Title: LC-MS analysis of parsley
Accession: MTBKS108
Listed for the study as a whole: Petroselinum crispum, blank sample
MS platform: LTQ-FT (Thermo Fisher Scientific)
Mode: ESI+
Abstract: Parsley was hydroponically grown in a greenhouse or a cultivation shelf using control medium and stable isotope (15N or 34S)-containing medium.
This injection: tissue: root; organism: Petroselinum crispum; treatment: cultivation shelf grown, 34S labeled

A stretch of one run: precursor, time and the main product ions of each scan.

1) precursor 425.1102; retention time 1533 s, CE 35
10-100%: 172.9210,262.0462,262.9949. 0-10%: 173.9921,213.0895,388.2142,406.0926,407.1247.

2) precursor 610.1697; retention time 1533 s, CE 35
10-100%: 319.1165,448.2268. 0-10%: 481.1725.

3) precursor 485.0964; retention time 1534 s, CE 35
10-100%: 356.1752. 0-10%: 467.3087.

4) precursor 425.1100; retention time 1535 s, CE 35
10-100%: 172.9268,262.0171,263.0230,406.0982. 0-10%: 174.0486,213.1585,388.1026,407.2571.

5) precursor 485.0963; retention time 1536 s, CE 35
10-100%: 356.1788. 0-10%: 467.2599.

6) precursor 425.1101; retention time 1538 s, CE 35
10-100%: 172.9479,261.9926,263.0438,406.0898. 0-10%: 174.0148,213.1729,304.0616,388.2075,407.2433.

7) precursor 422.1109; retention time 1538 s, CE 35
10-100%: 171.0068,245.1217,260.0091,404.1543. 0-10%: 246.1278,386.1746.

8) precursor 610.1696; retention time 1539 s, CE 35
10-100%: 319.1174,448.2181. 0-10%: 481.0076,592.0543.

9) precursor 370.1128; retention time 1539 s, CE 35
10-100%: 208.1230,352.0447. 0-10%: 210.0573,247.1005,280.0020,327.3749,329.2896,353.1489.

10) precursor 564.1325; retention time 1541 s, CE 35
10-100%: 453.0710.

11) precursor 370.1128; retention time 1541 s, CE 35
10-100%: 208.0969. 0-10%: 190.0945,220.0176,228.8534,308.2434,310.2065,311.0104,347.3035,352.0566,352.7300,353.3738.

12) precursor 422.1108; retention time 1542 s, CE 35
10-100%: 170.9850,245.1601,260.1060,404.0884. 0-10%: 246.1099.

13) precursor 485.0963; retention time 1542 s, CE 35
10-100%: 322.2656,356.0851,467.2530. 0-10%: 177.0973,248.1913,323.3645,338.1767,339.0544.

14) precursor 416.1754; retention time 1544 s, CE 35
10-100%: 320.9848,338.9492,398.1669. 0-10%: 303.0836,320.3536.

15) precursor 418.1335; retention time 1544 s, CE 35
10-100%: 152.0256,170.0061,332.1672,356.2737,374.1433,400.1636. 0-10%: 133.9683,135.8896,338.2440.

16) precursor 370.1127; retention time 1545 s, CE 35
10-100%: 208.0544. 0-10%: 162.1212,190.0655,305.0579,324.1920,326.1732,328.0671,352.1381,353.0696,362.1280.

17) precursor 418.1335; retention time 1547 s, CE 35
10-100%: 152.0033,170.0177,332.2597,356.2546,374.2565,400.2227. 0-10%: 134.0476,338.1451.

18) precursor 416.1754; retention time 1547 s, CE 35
10-100%: 320.9205,338.3607,339.0307. 0-10%: 162.9086,222.7570,254.2530,302.9095,370.0371,380.7088,398.4065,399.0163.

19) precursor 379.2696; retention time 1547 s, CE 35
10-100%: 129.1102,305.2508,361.2822. 0-10%: 112.0555,234.2062.

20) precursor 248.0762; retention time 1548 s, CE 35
10-100%: 143.9733,162.0197,188.0226. 0-10%: 115.9720,230.0603.

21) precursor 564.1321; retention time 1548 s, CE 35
10-100%: 453.1621. 0-10%: 299.0248,527.4016,545.4856,546.7008.

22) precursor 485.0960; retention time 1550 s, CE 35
10-100%: 356.0962,357.1299. 0-10%: 467.1933,468.2696.

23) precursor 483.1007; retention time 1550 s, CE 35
10-100%: 354.1158. 0-10%: 465.2792.

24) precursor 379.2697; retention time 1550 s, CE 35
10-100%: 129.0148,305.2282,361.3616. 0-10%: 111.9430,234.1332,308.3333,362.3428.

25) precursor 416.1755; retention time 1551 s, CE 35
10-100%: 320.3713,321.0273,338.4107,339.0171,398.1855,398.8601. 0-10%: 151.9213,163.0000,222.8979,254.0918,300.2559,302.9911,322.3741,354.3060,370.0842,380.9938,407.4082.

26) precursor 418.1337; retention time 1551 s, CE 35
10-100%: 151.9768,169.9981,332.2701,356.2794,374.1880,400.2107. 0-10%: 133.9849,135.9496,288.3296,314.2240,322.9329,329.9197,338.0937,340.1523,382.2184.

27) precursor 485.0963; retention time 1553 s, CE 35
10-100%: 356.1195,357.0964. 0-10%: 467.1702.

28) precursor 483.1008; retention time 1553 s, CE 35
10-100%: 354.0449. 0-10%: 465.1351.

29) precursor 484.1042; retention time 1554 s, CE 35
10-100%: 354.0611,355.1610. 0-10%: 465.2267.

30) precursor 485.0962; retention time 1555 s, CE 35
10-100%: 356.1439,357.1029. 0-10%: 467.1705.

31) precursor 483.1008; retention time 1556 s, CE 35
10-100%: 354.0897. 0-10%: 465.2706.

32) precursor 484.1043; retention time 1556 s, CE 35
10-100%: 354.0916. 0-10%: 355.0260,465.1678.

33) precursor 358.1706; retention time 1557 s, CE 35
10-100%: 195.9522,258.7889,261.0699,270.2742,286.3253,295.0152,325.1025,334.7141,339.8171,341.1227. 0-10%: 105.8900,179.1767,183.1836,189.1842,211.1431,231.0880,242.2617,276.9129,297.1714,312.3732,325.8617,327.2972.

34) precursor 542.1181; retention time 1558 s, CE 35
10-100%: 338.0818,413.0665,524.3130. 0-10%: 233.0014,310.1413,321.0746.

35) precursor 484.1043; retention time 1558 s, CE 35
10-100%: 354.0831. 0-10%: 355.1357,465.2656.

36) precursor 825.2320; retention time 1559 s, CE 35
10-100%: 480.6054,695.5461,788.0352,807.2190.

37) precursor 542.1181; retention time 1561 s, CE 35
10-100%: 310.0332,338.0656,413.0542,524.2607. 0-10%: 233.1189,321.2128.

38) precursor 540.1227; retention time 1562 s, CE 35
10-100%: 336.0211,411.0690. 0-10%: 231.0868,232.9838,308.1650,319.1431,522.2776.

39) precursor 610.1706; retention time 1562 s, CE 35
10-100%: 319.1434,448.1179. 0-10%: 481.1313,535.2056,592.2667.

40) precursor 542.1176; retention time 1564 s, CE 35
10-100%: 310.0929,338.0205,413.0286,524.2289. 0-10%: 233.1276,321.1474.

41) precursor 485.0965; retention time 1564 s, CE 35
10-100%: 356.0672. 0-10%: 467.1338.

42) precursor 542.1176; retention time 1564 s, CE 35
10-100%: 338.1224,413.0947,524.1998. 0-10%: 233.1141,310.1752,321.1571,339.1063,414.1824.

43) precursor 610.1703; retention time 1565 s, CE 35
10-100%: 319.1960,448.2164. 0-10%: 481.1705,592.2300.

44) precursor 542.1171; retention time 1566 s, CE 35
10-100%: 338.0620,413.1007,524.2121. 0-10%: 233.1931,310.1113,321.1071,339.0966,414.1823.

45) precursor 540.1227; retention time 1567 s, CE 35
10-100%: 336.0721,411.0703,522.0266. 0-10%: 231.1479,308.1263,319.1332.

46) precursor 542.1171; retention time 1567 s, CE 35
10-100%: 338.0749,339.0508,340.0812,413.1218,414.1139,415.1387,525.2147. 0-10%: 233.0651,234.0410,310.0773,311.1483,321.1104,322.1526,526.2945.

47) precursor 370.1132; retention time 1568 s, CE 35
10-100%: 208.0231. 0-10%: 162.0773,190.0274,348.3703,352.4232,353.1952.

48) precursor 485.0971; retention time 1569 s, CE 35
10-100%: 356.1399. 0-10%: 467.2910.

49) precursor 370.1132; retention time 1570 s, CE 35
10-100%: 208.0685. 0-10%: 162.0233,190.0148,300.1841,351.7524,352.9330.

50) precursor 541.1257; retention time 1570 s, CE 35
10-100%: 336.0706,337.1285,411.0761,412.1230,522.2877. 0-10%: 231.1285,308.0490,319.0537,523.2958.

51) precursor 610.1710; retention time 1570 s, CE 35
10-100%: 319.1272,448.1277. 0-10%: 481.0977,592.2806.

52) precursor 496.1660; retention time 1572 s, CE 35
10-100%: 162.9647,207.1107,249.0301,267.1300,302.9633,320.1553,320.8828,338.8544,356.1414,477.8713,478.9191. 0-10%: 144.8671,176.8055,231.1082,260.8731,284.0975,285.0662,301.9862,347.1817,378.1996,383.2632,460.8680.

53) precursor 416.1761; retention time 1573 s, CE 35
10-100%: 152.0187,320.9828,338.8628,398.9490. 0-10%: 162.9596,320.3010,356.2962,398.0035.

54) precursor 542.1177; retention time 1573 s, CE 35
10-100%: 338.0816,339.0507,340.0544,413.0994,414.1019,415.2112,525.1625,526.2201. 0-10%: 233.0535,310.1619,311.0807,312.0744,321.1020,322.0402.

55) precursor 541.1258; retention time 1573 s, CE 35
10-100%: 336.0416,337.1093,411.0819,412.1594,522.2085. 0-10%: 230.9764,233.1046,308.0991,309.0933,319.1498,523.3109.

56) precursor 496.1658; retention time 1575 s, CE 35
10-100%: 162.8986,267.0748,302.9025,320.8348,338.8907,356.2228,478.7357. 0-10%: 140.9872,145.0426,177.1452,181.0057,207.0535,231.2069,249.1097,279.0078,284.1288,365.1457,383.0772,407.1616,425.1481,443.0465,461.2509.

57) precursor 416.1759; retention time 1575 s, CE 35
10-100%: 320.8900,338.9653. 0-10%: 152.0524,162.9642,222.9203,303.0065,320.2366,338.1490,356.0851,398.2470,399.0678.

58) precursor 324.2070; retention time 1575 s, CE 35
10-100%: 268.1360. 0-10%: 212.1588.

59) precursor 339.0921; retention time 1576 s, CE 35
10-100%: 162.9639,177.0812,183.1723,219.1157,304.2462,320.3044,321.1334. 0-10%: 159.9061,201.0952,202.1362,246.1969,250.8592,255.2067,260.9954,285.1658,293.1375,297.9902,310.0605,322.2579,330.1870.

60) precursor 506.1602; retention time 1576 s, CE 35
10-100%: 180.9677,310.1088,377.0043. 0-10%: 179.0381,197.0388,273.9259,431.1349,489.2301.

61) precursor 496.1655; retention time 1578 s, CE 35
10-100%: 144.8557,162.8636,207.1232,267.1340,302.9659,319.8922,320.9808,338.8924,356.1512,383.0934,478.7722. 0-10%: 158.9485,177.0070,188.8666,214.9984,231.0800,249.1024,284.8901,302.3555,425.2073,443.0658,460.7237.

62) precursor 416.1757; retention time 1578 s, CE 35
10-100%: 320.9844,338.8839,398.8441. 0-10%: 162.8020,320.1732,397.9289.

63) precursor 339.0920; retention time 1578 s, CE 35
10-100%: 160.0465,177.1006,183.0313,219.1182,303.1273,304.2211,321.1722. 0-10%: 159.0458,201.1288,202.1437,251.2151,255.2004,261.0711,276.1039,284.8282,286.1802,292.1134,293.2338,294.3232,295.7470,298.0207,322.1116.
